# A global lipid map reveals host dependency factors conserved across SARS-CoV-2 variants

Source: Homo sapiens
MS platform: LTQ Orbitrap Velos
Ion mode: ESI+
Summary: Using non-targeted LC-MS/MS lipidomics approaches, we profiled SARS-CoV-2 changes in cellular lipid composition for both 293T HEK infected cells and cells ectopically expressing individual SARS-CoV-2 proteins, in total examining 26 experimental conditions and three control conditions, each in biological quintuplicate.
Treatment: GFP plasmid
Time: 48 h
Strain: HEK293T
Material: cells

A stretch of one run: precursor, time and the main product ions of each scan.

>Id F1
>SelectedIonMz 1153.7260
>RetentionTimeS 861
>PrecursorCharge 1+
# MZ,norm. int.
1145.6034,999
1153.7146,887
895.4933,806
1070.2197,576
791.5732,515
1078.2092,405
309.2559,391
1038.5266,366
797.3633,297
1085.5422,290
825.4080,246
1093.7101,238
603.1242,235
566.1145,225
1109.7156,224
658.2219,218
1057.4907,204
1068.5975,189

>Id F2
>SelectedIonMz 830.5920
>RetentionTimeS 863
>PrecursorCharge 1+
# MZ,norm. int.
772.6403,999
645.5314,958
771.6208,838
571.6758,819
570.8488,788
743.6017,613
812.7785,607
798.9323,539
813.9070,363
750.6553,329
674.5127,296
794.6678,272
689.7051,260
795.6406,257
787.6307,249
801.4069,241
793.8336,237
822.8395,220

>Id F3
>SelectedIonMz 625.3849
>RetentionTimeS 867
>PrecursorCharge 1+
# MZ,norm. int.
464.2372,999
341.4148,150
607.4514,140
463.1020,114
340.3100,88
339.2853,66
541.1946,60
461.2199,55
567.5693,48
382.1225,47
564.6948,46
221.1615,44
565.5746,41
487.7869,41
276.8284,38
313.2664,35
255.9261,33
283.3318,33

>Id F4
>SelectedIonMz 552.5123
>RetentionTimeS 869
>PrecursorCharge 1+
# MZ,norm. int.
283.2491,999
311.2710,885
240.2083,379
268.2534,250
271.2685,158
299.2812,138
535.4713,30
534.4408,17
353.3839,11
493.4976,11

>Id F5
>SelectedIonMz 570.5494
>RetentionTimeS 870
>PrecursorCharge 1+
# MZ,norm. int.
272.3368,999
553.5469,599
225.2567,537
552.8221,221
371.3777,178
552.0576,162
514.6920,152
512.5381,145
268.3190,139
328.3944,135
254.2962,134
310.3681,120
483.4957,93
277.2943,92
172.0399,86
513.4120,85
419.3969,80
181.0559,74

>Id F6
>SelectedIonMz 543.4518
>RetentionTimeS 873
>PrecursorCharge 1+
# MZ,norm. int.
344.3705,999
316.2840,832
525.4328,100
345.3607,94
317.2840,65
343.7045,46
376.3252,46
526.4261,41
458.2400,35
403.0377,34
485.4654,33
456.3615,33
361.1573,29
327.3204,29

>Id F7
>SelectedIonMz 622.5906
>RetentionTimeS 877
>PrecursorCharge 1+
# MZ,norm. int.
521.5023,999
503.3877,254
604.4807,130
605.4485,66
541.1736,33
578.5152,32
590.5817,26
520.4337,25
221.2341,23
586.7647,21
564.6530,21
480.3130,20
501.6967,20
322.2795,19
608.3229,18
523.3486,17
535.6218,17
225.2496,16

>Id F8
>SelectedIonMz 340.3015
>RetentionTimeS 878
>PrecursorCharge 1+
# MZ,norm. int.
340.3017,999
312.3255,5

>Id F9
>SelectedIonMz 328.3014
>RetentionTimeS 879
# MZ,norm. int.
328.3014,999
117.0735,66
286.3128,20
310.3117,18
286.2210,16
251.9127,11
136.9846,10
247.2707,10
104.1355,9
175.9470,9
263.0757,9
113.9972,9

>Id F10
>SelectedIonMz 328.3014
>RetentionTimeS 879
# MZ,norm. int.
286.2901,999
310.3344,531
117.1253,494
75.1091,280
253.0303,172
251.0587,162
311.3394,112
195.1786,91
252.0582,83
300.3663,76
296.2898,70
247.0535,63
174.0888,61
243.2203,60
258.1443,48
250.3025,45
156.0780,40
283.2124,36

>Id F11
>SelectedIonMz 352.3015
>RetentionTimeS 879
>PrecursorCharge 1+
# MZ,norm. int.
352.3045,999
316.3025,24
109.1028,7
324.2355,7
291.0950,7
182.8920,7
168.1926,6
116.1347,6
299.2222,6

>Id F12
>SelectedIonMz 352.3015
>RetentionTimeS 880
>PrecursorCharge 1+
# MZ,norm. int.
335.3835,999
270.3004,725
338.1561,340
218.2262,315
172.2057,314
131.1036,298
220.2520,293
177.1310,246
164.0430,228
336.2096,218
265.2858,147
228.2787,143
289.1964,126
124.0736,98
292.2986,88
109.1392,75
269.0420,73

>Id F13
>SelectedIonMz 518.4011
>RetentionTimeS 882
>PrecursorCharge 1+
# MZ,norm. int.
500.5274,999
499.3910,384
431.2942,366
501.4933,223
472.4141,205
444.2652,181
460.4167,171
434.2043,167
351.3519,166
415.4547,165
436.3341,145
296.2065,140
433.1709,138
352.2723,136
299.2189,129
474.3942,125
403.2272,108
435.4273,106

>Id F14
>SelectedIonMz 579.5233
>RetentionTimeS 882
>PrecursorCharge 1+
# MZ,norm. int.
521.3818,999
503.3694,303
561.4843,130
299.2878,62
323.3132,59
547.3996,45
562.2261,42
469.2257,34
519.4603,34
251.7319,31
570.5179,31
313.2043,29
281.2723,26
267.2741,26
295.2074,23
341.4090,23
501.2090,20
266.1404,19

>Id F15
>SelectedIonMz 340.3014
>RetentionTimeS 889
# MZ,norm. int.
340.3013,999
123.1183,6

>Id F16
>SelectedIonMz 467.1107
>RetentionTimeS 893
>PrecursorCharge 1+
# MZ,norm. int.
449.3783,999
448.4789,542
458.7635,420
450.4012,330
240.2915,324
239.3022,224
407.2812,197
285.3059,171
385.1617,170
325.3760,163
257.3205,154
433.3293,148
409.4946,147
327.3187,135
397.1880,131
425.0783,129
348.6911,120
435.4546,112

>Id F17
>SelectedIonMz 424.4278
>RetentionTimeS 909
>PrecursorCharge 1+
# MZ,norm. int.
301.1432,999
225.1567,370
407.4279,266
278.2314,116
329.1796,114
177.1814,84
368.1779,83
256.2076,79
415.2871,74
392.4464,72
381.2963,59
106.1133,56
207.1512,56
161.0268,54
389.3409,54
105.0000,51
102.9535,50
324.2643,49

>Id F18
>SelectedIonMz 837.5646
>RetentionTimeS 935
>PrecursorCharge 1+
# MZ,norm. int.
652.5788,999
778.7120,95
777.6774,94
651.5992,78
819.7545,65
807.5850,56
717.7388,54
755.4108,53
828.8516,49
650.6683,49
653.7323,42
722.6097,39
184.0952,34
638.7836,34
735.3620,28
481.3660,27
556.1584,27
747.9979,26

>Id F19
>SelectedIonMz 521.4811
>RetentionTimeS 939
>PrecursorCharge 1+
# MZ,norm. int.
502.5807,999
503.4992,587
463.3400,225
504.4265,181
434.4541,81
512.3621,78
123.0567,68
354.3389,68
393.6991,59
421.3897,52
439.3816,52
438.3087,50
461.2197,50
322.2870,49
489.6507,48
409.3705,44
433.4829,43
173.2006,39

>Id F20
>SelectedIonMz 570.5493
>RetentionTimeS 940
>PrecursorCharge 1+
# MZ,norm. int.
272.2961,999
225.1452,463
254.3002,163
328.2914,140
496.5181,96
135.0539,96
149.1650,57
137.1321,51
271.3264,50
123.1446,47
158.1771,41
207.1878,40
121.1562,40
151.1271,36
514.5753,34
153.1879,32
163.1700,28
125.1357,24

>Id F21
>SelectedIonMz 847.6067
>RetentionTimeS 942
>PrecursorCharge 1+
# MZ,norm. int.
282.9731,999
509.2957,878
789.5137,742
564.3906,580
735.4858,554
788.3332,548
505.5342,444
516.2182,425
760.5336,422
829.7257,401
459.2419,399
563.3718,375
302.2710,367
491.0988,356
550.1317,348
787.5690,344
830.7358,334
682.5361,330

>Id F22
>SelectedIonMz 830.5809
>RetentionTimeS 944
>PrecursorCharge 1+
# MZ,norm. int.
743.5102,999
570.6702,382
812.6982,298
771.5573,272
571.5857,198
645.5303,174
744.5278,139
769.9135,126
184.0812,117
689.2360,101
745.6580,99
524.4722,97
813.5195,82
748.6130,71
428.2622,68
767.8699,63
588.5526,56
523.6187,55

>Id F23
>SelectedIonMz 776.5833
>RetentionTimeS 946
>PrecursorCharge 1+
# MZ,norm. int.
522.3640,999
504.3786,443
184.0235,397
717.5150,196
758.6588,83
593.4721,49
716.5594,20
494.4515,16
523.5557,11

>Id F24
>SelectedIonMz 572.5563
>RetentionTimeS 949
# MZ,norm. int.
273.3412,999
272.3350,863
226.2183,487
225.2184,449
274.3386,306
497.5855,162
135.1115,135
498.5987,113
151.1756,93
227.2303,85
123.1268,80
136.1379,80
137.0786,62
121.1372,57
554.5493,52
122.1445,45
555.5037,44
284.3359,38

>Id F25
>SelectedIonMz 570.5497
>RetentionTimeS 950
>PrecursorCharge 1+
# MZ,norm. int.
272.2942,999
225.1523,466
254.3005,196
328.3303,165
496.5237,127
135.0530,97
271.2932,70
121.1249,68
149.1802,68
123.1519,50
137.0661,50
207.1972,40
158.1848,40
514.5969,37
151.1258,35
163.1489,32
153.0322,31
125.1345,22

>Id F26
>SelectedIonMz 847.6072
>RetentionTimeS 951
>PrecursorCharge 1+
# MZ,norm. int.
789.6691,999
282.9996,567
459.3867,540
565.6498,377
507.4019,352
662.6639,344
506.3342,333
788.6756,318
222.0516,312
564.1572,288
659.3942,273
787.6791,265
648.5512,242
768.7379,198
461.3121,195
699.4567,185
803.7512,183
731.6245,179

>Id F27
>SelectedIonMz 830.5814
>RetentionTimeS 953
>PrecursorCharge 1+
# MZ,norm. int.
743.5600,999
772.6194,429
570.6393,372
771.6414,293
812.7358,234
571.6217,188
812.0258,144
744.5632,124
645.4939,119
184.1805,116
524.5233,106
787.5363,72
541.5563,69
813.5698,61
795.7109,60
749.4184,52
611.4282,52
798.5825,47

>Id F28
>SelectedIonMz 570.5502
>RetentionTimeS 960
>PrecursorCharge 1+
# MZ,norm. int.
272.3189,999
225.1783,492
254.2794,247
328.3387,152
135.0144,106
496.5524,103
149.0986,68
123.0773,66
137.1837,50
121.1476,44
207.2576,40
151.1846,32
125.0727,31
153.1593,31
514.6830,30
163.1759,28
553.5660,26
283.2679,23

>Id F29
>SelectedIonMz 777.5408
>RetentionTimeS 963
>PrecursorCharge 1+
# MZ,norm. int.
207.9993,999
570.5504,293
120.9668,123
592.5327,97
184.0742,61
110.0217,32
690.5100,23
272.2981,19
225.2225,16
448.2833,14
207.9704,12
95.0859,11
777.5342,10

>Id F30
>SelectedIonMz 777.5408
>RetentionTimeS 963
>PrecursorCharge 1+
# MZ,norm. int.
207.9619,999
690.5070,779
570.6112,725
592.5970,309
679.6453,254
717.5707,82
718.5894,53
184.0183,47
610.6567,47
461.3024,37
716.5235,33
569.6824,31
535.3771,27
548.3603,23
678.7352,22
593.6613,19
450.3153,17
759.7679,16

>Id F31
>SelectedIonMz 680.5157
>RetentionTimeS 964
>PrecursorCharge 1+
# MZ,norm. int.
184.0741,999
185.0776,281
186.0785,131
184.0534,19
125.0002,11

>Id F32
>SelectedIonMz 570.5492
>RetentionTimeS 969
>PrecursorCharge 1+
# MZ,norm. int.
272.3114,999
225.1954,492
328.3764,148
135.1075,105
496.6840,97
123.1282,66
207.1839,63
137.1768,54
121.0472,39
163.1954,35
125.1642,24
153.1657,23
299.3223,21
496.0513,20
177.1332,15
310.3257,14
195.0430,14
122.1075,13

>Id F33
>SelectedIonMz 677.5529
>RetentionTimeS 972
# MZ,norm. int.
184.0744,999
185.0780,320
186.0786,144
125.0000,18
323.9905,18
401.0695,12
347.6567,11
663.1122,11
632.2968,11
523.9863,10

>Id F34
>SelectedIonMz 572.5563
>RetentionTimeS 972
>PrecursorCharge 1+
# MZ,norm. int.
273.3380,999
272.3077,979
225.2040,513
226.2274,417
274.3312,291
255.2716,184
254.2668,175
497.6992,144
134.9961,141
498.5793,118
136.1269,114
123.1226,106
329.3685,105
227.2588,87
149.1466,84
121.1174,76
330.4095,75
256.3240,59

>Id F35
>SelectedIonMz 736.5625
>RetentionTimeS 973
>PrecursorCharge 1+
# MZ,norm. int.
595.4930,999
184.0770,801
718.4797,763
678.5207,579
551.5134,242
719.5253,146
677.3961,97
483.5215,60
717.4232,59
563.6517,57
498.4519,54
652.4661,47
549.4531,44
480.5269,44
648.8598,43
524.4953,42
561.9376,42
531.6122,42

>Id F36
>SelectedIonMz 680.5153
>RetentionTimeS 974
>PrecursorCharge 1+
# MZ,norm. int.
184.0743,999
185.0779,306
186.0787,148
184.0504,23
125.0004,11

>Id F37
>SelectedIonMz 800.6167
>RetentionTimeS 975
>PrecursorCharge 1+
# MZ,norm. int.
617.4545,999
184.0742,713
713.4948,571
146.9825,489
712.4918,473
595.4736,223
741.4462,170
461.2577,102
470.2681,93
460.2542,87
616.5076,77
570.5556,75
471.2670,55
462.2628,45
377.9780,43
437.1445,42
504.9447,41
456.0233,40

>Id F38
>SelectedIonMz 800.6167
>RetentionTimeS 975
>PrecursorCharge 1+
# MZ,norm. int.
741.4520,999
712.4776,484
713.4844,310
617.5527,133
740.5061,125
570.5352,110
460.2697,94
461.1979,85
231.0658,56
459.2407,49
183.9998,39
742.5375,31
510.9415,25
782.4995,24
800.6221,23
781.5985,23
616.8577,14
569.5259,13

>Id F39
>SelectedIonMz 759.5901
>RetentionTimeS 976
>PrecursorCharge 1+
# MZ,norm. int.
701.6386,999
447.3077,618
575.0369,420
661.6861,370
572.7600,361
437.4545,360
653.5587,306
668.4059,241
700.4683,237
716.5544,217
618.6218,208
467.8453,189
571.6251,158
230.1998,135
741.7695,125
717.1999,117
260.2540,116
723.7397,107

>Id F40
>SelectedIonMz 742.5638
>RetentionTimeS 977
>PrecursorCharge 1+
# MZ,norm. int.
184.0311,999
683.4706,210
618.5846,180
570.6826,133
601.6222,119
535.5517,59
463.3850,55
697.7032,52
686.9546,48
666.6171,47
684.4497,47
698.6571,47
494.3761,44
724.5020,42
353.3990,36
156.1316,35
338.3494,33
422.2430,30

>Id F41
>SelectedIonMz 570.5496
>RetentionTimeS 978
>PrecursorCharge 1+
# MZ,norm. int.
272.2910,999
225.1943,400
254.2438,222
328.3243,137
496.4969,125
135.0790,97
271.2933,61
149.0692,57
121.1536,56
123.1189,50
137.1515,45
151.1713,40
207.2449,40
163.1792,31
125.1430,28
514.5103,27
153.1664,26
243.3005,24

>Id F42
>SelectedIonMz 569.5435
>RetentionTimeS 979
# MZ,norm. int.
271.2801,999
225.1622,469
253.2723,189
495.5373,156
327.3710,108
135.0797,83
149.1530,70
137.1542,64
123.0262,53
121.0933,42
513.4913,40
299.3505,34
171.1259,31
153.2026,28
125.1539,22
151.0782,19
167.1560,17
170.1721,16

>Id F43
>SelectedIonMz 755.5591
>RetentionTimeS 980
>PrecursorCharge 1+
# MZ,norm. int.
184.0742,999
570.5495,591
185.0777,124
737.6138,121
346.3339,48
225.2227,37
516.3964,37
323.9990,35
299.2580,34
409.8026,31
359.3300,30
254.2878,29
187.0279,22
538.6574,22
736.6021,21
231.2607,20
489.7637,20
371.0822,19

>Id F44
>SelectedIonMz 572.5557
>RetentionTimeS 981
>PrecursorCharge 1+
# MZ,norm. int.
273.3182,999
272.2695,809
225.2267,404
255.2764,223
554.5254,183
498.6722,151
328.3958,135
256.3114,123
227.2351,120
135.0779,108
497.7204,99
150.1406,88
123.1464,84
207.2458,74
515.6113,73
138.1399,70
137.1299,60
136.1350,60

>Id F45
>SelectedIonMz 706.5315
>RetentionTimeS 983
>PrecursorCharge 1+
# MZ,norm. int.
184.0744,999
185.0780,276
186.0789,118
184.0542,21
184.0448,14
125.0004,11

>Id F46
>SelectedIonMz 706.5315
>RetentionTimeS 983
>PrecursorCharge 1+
# MZ,norm. int.
184.0430,999
185.0465,299
186.0302,130
582.6785,15

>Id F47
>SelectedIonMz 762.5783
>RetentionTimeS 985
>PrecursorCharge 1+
# MZ,norm. int.
184.0741,999
756.0204,59
189.1886,56
197.8738,56
614.7977,53
304.7574,51
639.4803,50
472.1326,49
296.7894,49
324.7679,48
348.9723,46
223.7716,44
98.0391,42

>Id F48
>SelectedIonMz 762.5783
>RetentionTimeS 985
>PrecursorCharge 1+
# MZ,norm. int.
704.6559,999
577.6682,864
621.5390,822
563.6764,602
184.0617,374
550.4197,252
744.6605,192
730.6730,135
575.7775,130
703.6052,85
450.3097,65
576.5735,63
590.7031,62
476.3331,62
726.6902,56
603.6243,51
675.6110,51
719.7087,46

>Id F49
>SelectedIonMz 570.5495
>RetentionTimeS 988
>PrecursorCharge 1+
# MZ,norm. int.
272.3307,999
225.1712,432
254.2645,246
496.5768,106
135.1544,97
149.1224,87
121.1210,80
553.6023,66
151.1287,57
137.1065,47
123.0668,47
552.4849,40
163.1844,36
125.1390,33
514.6195,26
283.3155,24
498.3859,23
371.3337,20

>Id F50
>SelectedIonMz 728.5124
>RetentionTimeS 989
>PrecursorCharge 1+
# MZ,norm. int.
669.4828,999
668.5679,388
545.4894,155
544.4604,71
667.7600,49
184.0659,37
543.4608,24
728.5200,20
523.5661,12

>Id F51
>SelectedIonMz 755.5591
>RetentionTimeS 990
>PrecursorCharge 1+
# MZ,norm. int.
184.0743,999
570.5502,593
185.0779,139
192.0047,45
225.2230,43
346.3366,37
359.3302,34
222.0139,32
543.4449,32
718.5620,23
275.7978,22
299.2588,21
610.0291,20
737.6169,20
573.1406,20
122.8973,20
321.2573,19
161.0607,19

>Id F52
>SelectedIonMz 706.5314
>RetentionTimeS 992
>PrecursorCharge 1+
# MZ,norm. int.
184.0742,999
185.0778,282
186.0786,125
125.0011,10

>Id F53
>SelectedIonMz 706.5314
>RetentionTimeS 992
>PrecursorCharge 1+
# MZ,norm. int.
184.0455,999
185.0493,320
186.0429,137

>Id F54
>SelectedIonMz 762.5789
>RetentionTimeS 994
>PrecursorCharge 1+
# MZ,norm. int.
621.4892,999
184.0727,211
703.5859,170
577.5641,165
704.5977,96
732.3502,77
702.4577,67
744.6652,67
576.5716,61
622.1275,48
575.7163,38
719.5314,36
550.4727,29
730.4406,27
748.7469,21
733.1819,21
579.5350,19
399.2443,19

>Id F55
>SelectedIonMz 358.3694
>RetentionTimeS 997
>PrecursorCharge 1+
# MZ,norm. int.
340.4166,999
339.3443,311
341.4044,136
284.1683,94
145.1282,78
106.1438,77
300.2930,68
245.0943,56
226.1677,45
99.0845,38
338.3175,34
298.3453,32
219.1518,28
344.3488,24
94.0701,22
294.2057,21
323.6506,20
171.1070,17

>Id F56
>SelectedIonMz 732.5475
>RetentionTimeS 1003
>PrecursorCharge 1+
# MZ,norm. int.
184.0359,999
185.0444,276
186.1052,106

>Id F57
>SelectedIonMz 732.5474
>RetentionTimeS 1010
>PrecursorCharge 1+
# MZ,norm. int.
183.9924,999
185.0314,255
186.0325,106
477.3271,10
496.3844,10

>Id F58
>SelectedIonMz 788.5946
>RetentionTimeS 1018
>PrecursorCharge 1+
# MZ,norm. int.
730.5793,999
603.5854,464
184.0191,414
788.5963,313
770.5727,245
647.6682,230
729.6367,183
771.6489,134
728.7745,130
602.7358,106
577.5984,102
756.5488,98
706.5854,78
589.5597,56
575.4891,51
426.9735,51
698.1994,51
367.2372,47

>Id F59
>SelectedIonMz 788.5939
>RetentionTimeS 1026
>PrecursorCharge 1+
# MZ,norm. int.
603.6143,999
730.6277,744
647.4754,314
184.0385,148
729.6788,76
770.5563,64
577.5463,50
699.7571,47
368.3173,39
771.5895,38
690.7166,35
532.4355,30
399.4887,29
615.7037,28
423.2538,26
339.3143,22
602.6709,22
280.3152,20

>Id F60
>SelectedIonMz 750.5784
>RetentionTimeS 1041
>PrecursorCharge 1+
# MZ,norm. int.
692.6777,999
609.4697,521
691.5668,515
184.0636,479
392.4736,212
732.2784,208
738.9070,193
565.6880,163
359.3228,126
496.4579,88
663.6221,74
733.2375,63
570.7244,58
429.3444,55
707.6600,51
554.5787,49
614.5644,40
482.2891,40

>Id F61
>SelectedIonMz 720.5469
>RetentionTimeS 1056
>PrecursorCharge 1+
# MZ,norm. int.
184.0742,999
185.0779,261
720.5460,119
186.0785,110
125.0004,17
184.0482,14
184.0441,14

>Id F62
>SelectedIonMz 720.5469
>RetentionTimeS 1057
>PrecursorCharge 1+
# MZ,norm. int.
184.0447,999
185.0334,264
186.0318,90
596.5054,38
702.6672,17

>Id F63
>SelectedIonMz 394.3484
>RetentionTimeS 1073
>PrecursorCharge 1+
# MZ,norm. int.
323.3353,999
322.3125,575
376.4533,84
324.3058,41
282.3290,39
297.2885,28
379.4249,25
353.4161,23
334.3720,23
284.3551,23
288.7537,23
375.4646,22
155.0239,20
311.8123,19
185.1724,18
118.0849,15
254.2715,11
358.4033,11

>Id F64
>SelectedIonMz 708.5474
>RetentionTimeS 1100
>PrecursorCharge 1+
# MZ,norm. int.
184.0742,999
185.0777,269
186.0785,111
125.0003,14
184.0451,11

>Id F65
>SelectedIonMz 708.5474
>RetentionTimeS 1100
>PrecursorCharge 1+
# MZ,norm. int.
184.0336,999
185.0460,302
186.0721,115

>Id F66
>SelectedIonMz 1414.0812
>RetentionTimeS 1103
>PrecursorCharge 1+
# MZ,norm. int.
707.5690,999
706.5296,636
708.5685,534
721.5912,146
720.5562,95
722.5802,76
890.5751,72
1355.2583,53
891.5997,44
889.4733,35
1354.6239,15
792.7467,12
793.7582,12

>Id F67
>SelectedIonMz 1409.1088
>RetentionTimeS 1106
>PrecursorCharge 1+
# MZ,norm. int.
889.5430,999
706.5413,774
703.6034,562
720.5661,85
887.9176,38
717.6479,29
704.7881,28
886.7493,20
890.2913,19
685.6324,16
1350.0948,12
830.5702,12
809.7648,11

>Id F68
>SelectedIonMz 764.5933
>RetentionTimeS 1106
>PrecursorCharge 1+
# MZ,norm. int.
623.4935,999
184.0294,870
706.5178,608
579.6430,226
746.5511,184
734.2883,99
578.5343,59
524.3925,32
577.6581,22
482.5477,16
339.1627,15
747.3463,15
635.0800,14
725.7491,14

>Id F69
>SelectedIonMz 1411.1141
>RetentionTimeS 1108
# MZ,norm. int.
890.6320,999
707.5726,768
891.6145,738
704.6453,553
889.7104,494
706.5781,480
708.6166,386
705.6647,377
703.6892,263
721.6658,98
889.0271,85
718.6820,54
722.6185,45
720.6151,38
686.7014,35
702.8622,35
1352.3307,34
887.9268,32

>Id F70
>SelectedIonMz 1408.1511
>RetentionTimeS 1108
# MZ,norm. int.
704.6064,999
703.6312,633
887.7195,578
705.6046,511
888.6754,450
886.6459,334
718.5212,68
885.5103,51
686.6526,42
367.3103,29
702.4980,28
1390.1740,21
687.7327,20
719.6722,15
789.7501,12

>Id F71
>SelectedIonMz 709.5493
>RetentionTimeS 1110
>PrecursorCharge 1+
# MZ,norm. int.
184.0743,999
185.0780,367
186.0788,303
650.5075,52
187.0822,35
526.5203,24
656.5875,17
514.1776,14
623.5767,14
125.0004,13
650.8323,13
362.3221,13
583.7250,12
331.9648,12
473.2449,12
682.9894,12
389.0931,12
661.8401,11

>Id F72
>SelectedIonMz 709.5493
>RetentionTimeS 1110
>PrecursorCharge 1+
# MZ,norm. int.
184.0672,999
185.0532,341
186.0851,272
650.6789,151
187.1350,51
453.3787,14

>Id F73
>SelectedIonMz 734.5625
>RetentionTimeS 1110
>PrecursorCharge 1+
# MZ,norm. int.
184.0392,999
185.0316,251
186.0309,119
725.7083,17
474.7449,11

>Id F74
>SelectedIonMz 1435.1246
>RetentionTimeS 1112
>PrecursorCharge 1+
# MZ,norm. int.
915.5703,999
916.6189,895
732.5647,791
733.5873,731
703.5404,559
704.5833,451
746.6805,88
747.6128,82
717.6741,28
1376.9441,27
686.5615,26
886.7705,23
685.6440,22
718.7361,17
887.7147,15
857.6857,13
913.9393,12
835.6956,11
